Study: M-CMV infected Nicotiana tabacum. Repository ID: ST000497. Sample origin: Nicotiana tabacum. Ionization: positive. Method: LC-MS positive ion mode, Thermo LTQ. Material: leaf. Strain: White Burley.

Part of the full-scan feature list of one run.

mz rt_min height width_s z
216.3 5.92 9.9e3 6 -
598.9 5.92 5.0e4 2 -
754.6 5.92 2.3e4 5 1
683.4 5.92 1.5e4 4 -
931.6 5.92 1.1e4 12 -
158.3 5.92 1.0e4 9 -
105.2 5.92 9.9e3 3 -
550.9 5.93 4.3e4 2 -
653.6 5.93 4.2e4 3 1
567.3 5.93 3.9e4 1 -
851.9 5.93 2.2e4 3 1
816.4 5.93 1.5e4 4 -
866.8 5.93 1.5e4 4 -
549.6 5.93 1.3e4 3 -
875.8 5.93 1.2e4 3 -
631.5 5.93 1.2e4 3 -
643.8 5.94 1.7e4 6 -
437.6 5.94 1.6e4 3 -
823.6 5.94 1.5e4 9 -
209.2 5.94 1.5e4 7 -
666.8 5.94 1.4e4 4 -
353.5 5.94 1.2e4 3 -
97.9 5.94 1.2e4 6 -
707.9 5.94 1.0e4 5 -
975.9 5.95 2.9e4 3 1
825.7 5.95 1.9e4 4 -
880.9 5.95 1.7e4 5 -
835.5 5.95 1.7e4 3 -
295.2 5.95 1.6e4 13 -
878.8 5.95 1.5e4 4 -
743.7 5.95 1.5e4 6 -
759.8 5.95 1.4e4 3 1
877.8 5.95 1.3e4 5 -
311.4 5.95 1.1e4 3 -
978.7 5.95 9.8e3 10 -
685.7 5.95 4.6e4 3 1
968.0 5.95 3.2e4 4 1
970.1 5.95 1.8e4 3 -
968.8 5.95 1.7e4 4 -
883.8 5.95 1.7e4 3 -
918.6 5.95 1.6e4 3 -
982.7 5.95 1.3e4 2 -
645.8 5.95 1.1e4 3 -
623.6 5.96 2.2e4 3 1
679.5 5.96 1.9e4 3 -
897.8 5.96 1.7e4 7 -
817.3 5.96 1.5e4 2 -
715.6 5.96 1.4e4 2 -
765.3 5.96 1.3e4 4 -
995.9 5.96 1.2e4 3 -
744.7 5.96 1.1e4 7 -
709.1 5.96 1.1e4 3 -
967.0 5.96 1.1e4 4 -
306.5 5.97 3.2e4 2 1
789.9 5.97 2.6e4 3 -
381.5 5.97 2.0e4 2 -
816.8 5.97 1.1e4 4 -
375.7 5.97 1.1e4 3 -
832.7 5.97 1.1e4 5 -
838.5 5.97 1.0e4 3 -
667.7 5.97 1.0e4 3 -
903.8 5.97 4.0e4 7 -
376.3 5.97 2.7e4 2 -
796.6 5.97 2.2e4 3 -
864.6 5.97 2.1e4 4 -
122.2 5.97 1.7e4 8 -
948.1 5.97 1.6e4 5 -
688.6 5.97 1.3e4 2 -
579.6 5.97 1.3e4 4 -
90.3 5.97 1.3e4 5 -
548.5 5.97 1.2e4 7 -
856.7 5.97 1.2e4 7 1
668.7 5.97 1.1e4 2 -
946.6 5.97 1.0e4 4 -
956.4 5.98 5.3e4 3 1
687.7 5.98 9.8e3 3 -
413.5 6.00 4.7e4 2 -
310.4 6.00 2.2e4 3 -
414.5 6.00 2.2e4 3 -
774.7 6.00 1.9e4 5 -
595.7 6.00 1.2e4 3 -
824.1 6.00 1.0e4 3 -
934.4 6.01 5.2e4 5 -
335.5 6.01 1.6e4 3 -
696.8 6.02 3.3e4 5 -
371.3 6.02 2.1e4 3 -
926.6 6.02 1.2e4 3 -
213.1 6.02 1.0e4 3 -
271.3 6.02 2.0e4 5 -
769.9 6.03 3.5e4 6 -
591.6 6.04 3.7e4 2 1
658.4 6.04 3.0e4 3 1
933.7 6.04 2.4e4 6 -
324.2 6.04 2.1e4 2 -
659.2 6.04 1.8e4 3 -
682.9 6.04 1.5e4 7 -
462.2 6.04 1.3e4 5 -
450.3 6.04 1.2e4 2 -
697.8 6.04 1.2e4 3 -
149.0 6.04 1.1e4 5 -
713.8 6.04 4.5e4 3 -
787.8 6.04 3.9e4 3 -
611.5 6.04 3.2e4 5 -
843.5 6.04 1.5e4 3 -
122.9 6.04 1.1e4 3 -
691.2 6.04 1.0e4 5 -
303.5 6.05 2.3e4 3 -
324.6 6.05 1.7e4 4 -
850.6 6.05 1.6e4 3 -
758.6 6.05 1.2e4 3 -
195.1 6.05 1.1e4 5 -
698.7 6.05 1.0e4 4 -
394.7 6.05 1.0e4 3 -
898.8 6.05 9.8e3 2 -
585.6 6.06 1.5e4 4 -
197.1 6.06 1.1e4 5 -
909.8 6.07 4.2e4 5 -
702.6 6.07 3.5e4 5 -
742.6 6.07 3.2e4 5 1
617.8 6.07 3.0e4 4 -
638.5 6.07 2.8e4 4 -
917.6 6.07 2.5e4 6 1
861.9 6.07 2.5e4 4 -
883.8 6.07 2.5e4 4 -
896.7 6.07 2.3e4 5 -
648.5 6.07 2.2e4 3 -
812.8 6.07 2.1e4 4 -
636.5 6.07 2.0e4 5 -
883.0 6.07 1.9e4 7 -
635.5 6.07 1.8e4 5 -
978.0 6.07 1.8e4 4 -
867.7 6.07 1.6e4 9 1
767.8 6.07 1.4e4 3 -
727.8 6.07 1.4e4 5 -
684.5 6.07 1.4e4 3 -
753.4 6.07 1.2e4 4 -
842.7 6.07 1.2e4 5 -
662.6 6.07 1.2e4 5 -
940.9 6.07 4.1e4 5 -
851.0 6.07 2.5e4 2 1
878.8 6.07 2.3e4 4 -
870.7 6.07 2.2e4 5 -
931.8 6.07 2.1e4 5 -
892.0 6.07 2.1e4 3 -
353.5 6.07 1.5e4 3 -
828.7 6.07 1.5e4 3 -
811.8 6.07 1.4e4 2 -
974.7 6.07 1.3e4 6 -
926.9 6.07 1.3e4 2 -
837.7 6.07 1.2e4 5 -
929.0 6.07 1.2e4 6 -
445.5 6.07 1.2e4 2 -
916.7 6.07 1.2e4 8 -
726.6 6.07 1.1e4 5 -
694.0 6.07 1.1e4 4 -
730.4 6.07 1.0e4 4 -
759.7 6.07 1.0e4 4 -
747.9 6.08 3.7e4 3 1
903.8 6.08 3.6e4 4 -
817.7 6.08 3.2e4 4 1
648.8 6.08 2.8e4 3 1
901.8 6.08 2.7e4 4 1
864.8 6.08 2.6e4 8 -
847.8 6.08 2.4e4 3 -
998.0 6.08 2.4e4 4 1
820.8 6.08 2.3e4 4 1
765.9 6.08 2.0e4 5 -
619.8 6.08 1.8e4 2 -
873.9 6.08 1.8e4 5 -
616.8 6.08 1.7e4 3 -
832.8 6.08 1.6e4 4 -
674.8 6.08 1.5e4 4 1
399.4 6.08 1.5e4 4 -
722.9 6.08 1.5e4 4 -
336.5 6.08 1.4e4 2 -
217.1 6.08 1.4e4 6 -
719.8 6.08 1.3e4 5 -
762.3 6.08 1.2e4 5 -
237.1 6.08 1.2e4 2 -
724.0 6.08 1.1e4 4 -
212.2 6.08 1.0e4 4 -
985.2 6.08 9.9e3 4 1
970.0 6.09 5.9e4 3 1
907.8 6.09 5.1e4 4 1
180.9 6.09 4.9e4 5 -
923.9 6.09 4.8e4 3 1
877.0 6.09 4.6e4 2 1
203.2 6.09 4.5e4 3 -
968.9 6.09 4.4e4 3 -
955.8 6.09 3.7e4 5 1
209.2 6.09 3.7e4 3 -
610.7 6.09 3.3e4 2 -
910.8 6.09 3.3e4 4 -
200.3 6.09 3.2e4 4 -
839.6 6.09 3.2e4 4 1
862.6 6.09 3.2e4 4 1
639.6 6.09 3.1e4 3 1
208.2 6.09 3.1e4 3 -
857.9 6.09 2.8e4 3 -
852.8 6.09 2.7e4 4 1
880.7 6.09 2.6e4 8 -
938.8 6.09 2.6e4 2 -
822.8 6.09 2.4e4 3 1
856.8 6.09 2.3e4 2 -
790.9 6.09 2.3e4 3 -
951.0 6.09 2.2e4 6 -
919.8 6.09 2.2e4 6 1
855.8 6.09 2.2e4 2 -
845.9 6.09 2.1e4 3 -
358.5 6.09 2.1e4 3 -
891.0 6.09 2.1e4 4 -
207.1 6.09 1.9e4 2 -
884.7 6.09 1.9e4 5 -
912.8 6.09 1.9e4 3 -
831.9 6.09 1.8e4 5 -
766.8 6.09 1.8e4 4 -
763.9 6.09 1.7e4 3 -
789.8 6.09 1.7e4 5 -
935.0 6.09 1.7e4 3 -
981.4 6.09 1.6e4 3 -
994.0 6.09 1.5e4 3 -
895.0 6.09 1.5e4 5 -
764.7 6.09 1.5e4 5 -
407.6 6.09 1.4e4 5 -
627.7 6.09 1.4e4 2 -
427.3 6.09 1.4e4 5 -
843.9 6.09 1.3e4 6 -
187.2 6.09 1.3e4 4 -
768.7 6.09 1.3e4 4 -
989.9 6.09 1.3e4 3 1
899.8 6.09 1.2e4 5 1
720.3 6.09 1.2e4 7 -
958.7 6.09 1.2e4 4 -
191.2 6.09 1.2e4 3 -
346.5 6.09 1.2e4 3 -
107.0 6.09 1.1e4 2 -
231.2 6.09 1.1e4 3 -
311.4 6.09 1.0e4 3 -
238.2 6.09 1.0e4 2 -
834.7 6.09 4.9e4 3 1
929.9 6.09 4.7e4 3 1
887.7 6.09 4.2e4 4 1
829.9 6.09 4.1e4 3 1
935.8 6.09 4.0e4 2 -
780.6 6.09 3.7e4 2 1
882.3 6.09 3.6e4 5 -
848.9 6.09 3.2e4 3 -
850.0 6.09 3.2e4 3 -
838.6 6.09 2.6e4 3 -
859.0 6.09 2.6e4 2 1
641.8 6.09 2.5e4 4 -
917.8 6.09 2.5e4 4 1
863.0 6.09 2.4e4 5 -
997.0 6.09 2.1e4 4 -
937.9 6.09 2.0e4 5 -
942.9 6.09 2.0e4 4 -
703.5 6.09 1.9e4 5 1
846.9 6.09 1.9e4 3 -
841.8 6.09 1.8e4 3 -
869.8 6.09 1.8e4 3 -
720.9 6.09 1.8e4 5 -
949.7 6.09 1.8e4 3 -
760.7 6.09 1.6e4 3 -
685.5 6.09 1.6e4 5 -
861.3 6.09 1.5e4 2 -
202.2 6.09 1.5e4 5 -
680.7 6.09 1.4e4 5 -
914.6 6.09 1.4e4 3 -
948.5 6.09 1.3e4 2 -
645.9 6.09 1.2e4 3 -
216.0 6.09 1.2e4 2 -
686.6 6.09 1.2e4 3 -
996.0 6.09 1.2e4 8 -
667.7 6.09 9.8e3 5 -
721.8 6.10 4.7e4 3 -
904.8 6.10 4.1e4 15 -
944.0 6.10 3.3e4 3 1
824.7 6.10 2.8e4 4 -
689.6 6.10 2.8e4 4 -
683.7 6.10 2.6e4 5 -
906.9 6.10 2.6e4 4 -
960.0 6.10 2.4e4 3 -
939.2 6.10 2.4e4 4 -
890.0 6.10 2.2e4 8 -
932.7 6.10 2.0e4 8 -
912.1 6.10 1.8e4 3 -
670.8 6.10 1.6e4 2 1
717.1 6.10 1.5e4 2 -
845.2 6.10 1.4e4 5 -
679.8 6.10 1.4e4 6 -
691.7 6.10 1.3e4 5 -
440.3 6.10 1.3e4 4 -
537.7 6.10 1.2e4 10 -
661.8 6.10 1.2e4 4 -
928.0 6.10 1.1e4 5 -
454.2 6.11 4.2e4 3 1
695.1 6.11 3.6e4 4 1
800.7 6.11 3.3e4 3 -
621.3 6.11 3.2e4 3 -
408.6 6.11 3.1e4 3 -
459.4 6.11 3.0e4 2 -
433.5 6.11 2.9e4 2 1
854.2 6.11 2.1e4 6 -
447.5 6.11 1.3e4 3 -
528.2 6.11 1.2e4 4 -
265.1 6.11 4.4e4 2 -
620.7 6.11 3.8e4 3 -
881.8 6.11 2.9e4 8 -
913.8 6.11 2.5e4 4 -
624.4 6.11 2.3e4 2 -
495.6 6.11 2.1e4 3 -
875.8 6.11 2.0e4 5 -
712.7 6.11 1.4e4 3 -
656.4 6.11 1.4e4 8 -
468.1 6.11 1.4e4 3 -
337.5 6.11 1.3e4 10 -
496.9 6.11 1.2e4 4 -
644.2 6.11 1.2e4 5 1
380.4 6.11 1.1e4 3 -
582.5 6.11 9.9e3 4 -
834.3 6.12 5.0e4 3 -
772.9 6.12 2.8e4 2 -
297.3 6.12 2.6e4 2 1
556.8 6.12 2.5e4 2 -
623.5 6.12 2.5e4 3 -
605.7 6.12 2.0e4 2 -
510.5 6.12 1.7e4 1 -
153.2 6.12 1.7e4 3 -
443.4 6.12 1.5e4 2 -
619.1 6.12 1.3e4 5 -
479.6 6.12 1.3e4 3 -
528.6 6.12 1.2e4 4 -
877.5 6.12 1.1e4 4 -
485.1 6.12 1.1e4 3 -
838.2 6.12 1.1e4 4 -
409.8 6.13 5.9e4 3 -
690.1 6.13 2.6e4 2 -
426.2 6.13 2.5e4 3 -
975.4 6.13 1.4e4 3 -
916.2 6.13 1.4e4 3 -
414.6 6.13 1.1e4 3 -
995.5 6.13 1.0e4 3 -
754.8 6.14 1.1e4 4 -
944.9 6.14 2.2e4 5 -
762.5 6.14 1.5e4 2 -
629.7 6.14 1.1e4 9 -
949.2 6.14 1.1e4 4 -
741.8 6.15 3.1e4 2 -
836.6 6.15 2.3e4 3 -
536.4 6.15 1.0e4 11 -
324.3 6.15 1.0e4 4 -
568.6 6.16 2.1e4 3 1
915.6 6.16 1.3e4 10 -
852.5 6.16 1.1e4 9 -
967.0 6.16 6.0e4 4 -
906.1 6.16 5.8e4 11 -
197.1 6.16 1.2e4 4 -
892.1 6.16 1.1e4 5 -
780.1 6.16 1.1e4 2 -
960.5 6.17 3.5e4 5 -
982.2 6.17 3.3e4 6 -
987.8 6.17 2.9e4 4 1
981.2 6.17 2.5e4 8 -
791.6 6.17 2.0e4 3 -
902.8 6.17 1.4e4 4 -
852.8 6.17 1.2e4 4 -
985.1 6.17 1.1e4 7 -
882.2 6.18 2.9e4 6 -
628.2 6.18 2.2e4 8 -
938.6 6.18 1.6e4 5 -
964.7 6.18 1.6e4 4 -
902.3 6.18 1.0e4 3 -
908.2 6.19 4.8e4 7 -
907.2 6.19 3.6e4 7 -
923.5 6.19 1.7e4 3 -
877.9 6.19 1.5e4 4 -
760.4 6.19 1.4e4 5 1
837.7 6.19 1.3e4 5 -
627.6 6.19 1.1e4 6 -
592.7 6.19 1.1e4 7 -
948.7 6.19 1.0e4 5 -
865.2 6.19 2.3e4 8 -
698.6 6.19 1.5e4 4 -
917.9 6.19 1.5e4 3 -
392.4 6.19 1.4e4 4 -
824.0 6.19 1.2e4 4 -
916.1 6.19 1.1e4 6 -
895.8 6.19 1.0e4 9 -
963.5 6.20 3.4e4 5 1
789.9 6.20 1.5e4 8 -
192.2 6.20 1.5e4 9 -
95.6 6.20 1.5e4 3 -
989.5 6.20 1.3e4 3 -
785.0 6.20 1.1e4 3 -
878.8 6.21 1.7e4 8 -
639.8 6.21 3.3e4 4 1
908.6 6.21 2.9e4 7 -
897.8 6.21 1.9e4 10 -
761.9 6.21 1.2e4 3 1
950.6 6.21 1.2e4 6 -
